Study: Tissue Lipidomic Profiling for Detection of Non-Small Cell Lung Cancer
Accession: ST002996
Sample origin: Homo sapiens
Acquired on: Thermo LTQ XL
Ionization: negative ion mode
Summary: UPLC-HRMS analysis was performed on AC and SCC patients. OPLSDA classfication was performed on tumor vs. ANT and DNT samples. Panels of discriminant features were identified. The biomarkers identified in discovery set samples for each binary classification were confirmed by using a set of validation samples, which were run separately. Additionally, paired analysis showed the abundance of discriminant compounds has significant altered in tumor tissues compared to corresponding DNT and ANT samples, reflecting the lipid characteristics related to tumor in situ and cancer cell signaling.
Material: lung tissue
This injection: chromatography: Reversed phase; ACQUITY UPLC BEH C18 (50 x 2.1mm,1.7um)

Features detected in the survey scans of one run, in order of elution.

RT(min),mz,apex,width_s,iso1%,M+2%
1.62,781.445,2.9e5,14,-,-
1.66,158.974,6.3e5,22,-,-
1.66,878.502,5.9e5,47,-,-
1.66,115.919,5.1e5,26,-,-
1.66,121.003,4.9e5,234,-,-
1.66,728.449,3.6e5,20,-,-
1.66,445.331,3.1e5,14,-,-
1.66,922.529,2.0e5,19,-,-
1.66,823.532,1.9e5,14,-,-
1.69,732.444,5.9e5,36,51,-
1.69,607.381,3.1e5,26,-,-
1.69,552.366,3.1e5,12,-,-
1.69,507.120,2.7e5,13,-,-
1.73,708.445,4.1e5,10,-,-
1.73,730.465,3.8e5,12,-,-
1.73,892.557,3.0e5,53,-,-
1.73,726.458,2.2e5,10,-,-
1.73,935.570,1.8e5,20,-,-
1.76,552.330,2.7e5,14,-,-
1.76,951.563,2.3e5,13,-,-
1.76,624.387,1.5e5,13,-,-
1.76,790.487,1.1e5,17,-,-
1.78,958.925,2.9e5,7,-,-
1.78,734.459,2.0e5,16,55,-
1.78,841.475,1.6e5,11,-,-
1.78,564.358,1.4e5,10,-,-
1.78,948.548,1.3e5,19,-,-
1.78,137.023,1.3e5,186,-,-
1.82,879.507,3.2e5,39,42,-
1.82,898.545,3.0e5,21,59,-
1.82,906.535,2.5e5,19,-,-
1.82,581.368,1.9e5,14,-,-
1.82,652.421,1.6e5,17,-,-
1.82,154.061,1.1e5,19,-,-
1.82,207.999,9.8e4,15,-,-
1.82,543.352,6.0e4,15,-,-
1.85,722.461,5.0e5,13,50,-
1.85,934.569,3.4e5,24,-,-
1.85,950.564,3.3e5,19,-,-
1.85,932.554,3.2e5,21,-,-
1.85,490.329,1.7e5,11,-,-
1.85,667.418,1.2e5,7,-,-
1.85,912.921,1.1e5,7,-,-
1.85,908.553,1.0e5,12,-,-
1.85,905.521,1.0e5,11,-,-
1.89,916.557,3.3e5,36,56,-
1.89,300.262,2.1e5,16,-,-
1.89,337.274,1.3e5,16,-,-
1.89,341.306,1.2e5,11,-,-
1.89,116.024,1.0e5,22,-,-
1.89,966.559,8.0e4,15,-,-
1.89,695.433,7.5e4,15,-,-
1.89,144.019,6.8e4,16,-,-
1.92,875.548,3.4e5,36,-,-
1.92,609.361,1.8e5,11,-,-
1.92,748.475,1.2e5,13,-,-
1.92,369.246,8.6e4,8,-,-
1.92,621.396,8.6e4,13,-,-
1.92,225.012,7.6e4,11,-,-
1.98,759.464,1.1e5,11,-,-
2.01,918.573,3.9e5,67,-,-
2.01,880.590,2.0e5,16,46,-
2.01,920.585,1.1e5,17,-,-
2.05,772.475,3.7e5,11,48,-
2.05,557.368,2.1e5,17,-,-
2.05,608.393,1.9e5,15,-,-
2.05,541.373,1.4e5,13,-,-
2.05,527.358,1.3e5,7,-,-
2.07,133.998,6.2e5,12,-,-
2.07,369.300,5.8e5,8,-,-
2.07,174.955,5.4e5,124,-,-
2.07,419.352,4.5e5,10,28,-
2.07,889.505,4.4e5,19,-,-
2.07,884.527,3.8e5,10,-,-
2.07,654.378,3.8e5,10,45,-
2.07,135.030,3.2e5,84,-,-
2.07,255.232,2.7e5,12,-,-
2.07,710.402,2.7e5,8,-,-
2.07,951.535,2.6e5,22,-,-
2.07,486.394,2.5e5,13,-,-
2.07,798.491,2.3e5,17,-,-
2.07,841.479,2.3e5,7,-,-
2.07,339.199,2.1e5,9,-,-
2.07,419.256,2.0e5,8,-,-
2.07,883.512,2.0e5,12,-,-
2.07,634.408,2.0e5,15,-,-
2.07,463.288,2.0e5,7,-,-
2.07,724.417,1.9e5,7,-,-
2.07,826.522,1.8e5,14,-,-
2.07,451.342,1.8e5,19,-,-
2.07,800.506,1.8e5,17,-,-
2.07,549.337,1.7e5,7,-,-
2.07,659.412,1.6e5,9,-,-
2.07,752.449,1.5e5,12,-,-
2.07,509.287,1.5e5,9,-,-
2.07,563.334,1.5e5,10,-,-
2.07,451.283,1.4e5,6,-,-
2.07,353.269,1.4e5,12,-,-
2.07,880.501,1.3e5,11,-,-
2.07,744.480,1.2e5,12,-,-
